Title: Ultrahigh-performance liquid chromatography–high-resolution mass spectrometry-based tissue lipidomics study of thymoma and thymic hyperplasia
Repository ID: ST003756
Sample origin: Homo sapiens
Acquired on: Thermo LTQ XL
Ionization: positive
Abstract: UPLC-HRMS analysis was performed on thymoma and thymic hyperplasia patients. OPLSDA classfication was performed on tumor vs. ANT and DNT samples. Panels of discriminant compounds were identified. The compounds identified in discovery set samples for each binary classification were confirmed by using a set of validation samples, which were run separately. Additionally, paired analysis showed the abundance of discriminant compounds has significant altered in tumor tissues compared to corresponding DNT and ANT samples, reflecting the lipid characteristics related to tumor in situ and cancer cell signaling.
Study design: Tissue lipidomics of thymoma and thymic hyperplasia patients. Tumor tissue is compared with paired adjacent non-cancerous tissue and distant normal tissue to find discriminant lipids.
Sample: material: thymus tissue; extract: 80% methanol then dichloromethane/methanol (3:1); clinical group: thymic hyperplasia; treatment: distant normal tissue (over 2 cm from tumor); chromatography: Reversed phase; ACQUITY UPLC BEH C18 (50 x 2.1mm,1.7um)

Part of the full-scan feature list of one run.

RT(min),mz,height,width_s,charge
17.26,877.090,7.3e3,4,-
17.26,225.957,6.8e3,7,-
17.26,920.823,5.9e3,7,-
17.27,956.859,5.7e4,11,-
17.27,103.540,5.1e4,9,-
17.27,907.767,3.6e4,10,1
17.27,904.798,2.8e4,8,1
17.27,879.836,2.1e4,7,-
17.27,903.758,1.4e4,6,-
17.27,618.065,7.3e3,7,-
17.29,876.847,3.7e4,8,-
17.29,876.713,2.9e4,7,1
17.29,196.870,2.5e4,9,-
17.29,876.926,2.0e4,6,-
17.29,876.670,2.0e4,7,1
17.29,902.874,2.0e4,7,1
17.29,877.862,1.9e4,7,-
17.29,198.756,1.2e4,6,-
17.29,923.742,1.1e4,11,1
17.29,429.213,9.9e3,7,-
17.29,903.727,9.5e3,7,-
17.29,198.751,9.3e3,7,-
17.29,965.724,8.2e3,7,-
17.29,877.004,6.7e3,6,-
17.30,850.760,2.2e4,7,-
17.30,855.739,2.0e4,7,1
17.30,858.788,2.0e4,6,1
17.30,832.772,1.3e4,4,1
17.30,883.759,1.1e4,9,-
17.30,198.757,8.1e3,16,-
17.32,957.863,3.3e4,10,1
17.32,502.290,2.2e4,6,-
17.32,909.774,8.6e3,9,-
17.32,806.720,7.2e3,15,-
17.32,871.714,6.9e3,5,-
17.33,724.524,7.4e3,7,-
17.35,784.751,1.0e4,11,-
17.36,196.874,1.1e4,7,-
17.36,860.804,1.1e4,7,-
17.36,834.788,7.7e3,14,-
17.36,982.876,7.0e3,13,1
17.40,916.828,4.4e4,9,1
17.40,944.860,1.9e4,8,1
17.43,857.753,2.3e4,6,1
17.47,873.727,7.5e3,6,1
17.50,103.429,1.6e4,7,-
17.50,103.540,7.9e3,5,-
17.52,958.876,7.9e4,8,1
17.53,103.653,6.4e4,7,-
17.53,100.762,5.3e4,7,-
17.53,103.764,3.7e4,7,-
17.53,909.784,2.9e4,8,1
17.53,925.757,1.0e4,9,1
17.53,905.867,7.5e3,6,-
17.55,100.874,1.8e4,6,-
17.55,883.769,1.6e4,6,1
17.55,909.851,9.0e3,7,-
17.57,502.290,1.0e4,7,1
17.57,198.761,6.0e3,11,-
17.62,836.803,6.3e3,9,1
17.65,892.829,3.6e4,10,1
17.65,946.875,1.6e4,9,-
17.67,862.819,7.7e3,11,1
17.69,920.860,2.5e4,9,-
17.70,100.986,2.9e4,6,-
17.70,101.098,1.5e4,5,-
17.70,885.783,1.2e4,6,1
17.77,960.893,4.9e4,8,1
17.77,986.907,9.4e3,9,1
17.79,116.143,6.9e4,35,-
17.79,100.762,2.3e4,5,-
17.79,103.877,1.5e4,6,-
17.79,100.874,1.2e4,5,-
17.79,103.988,7.5e3,4,-
17.81,911.799,7.4e3,6,-
17.81,912.802,7.2e3,5,-
17.86,121.119,6.5e3,16,-
17.92,116.143,7.1e4,5,-
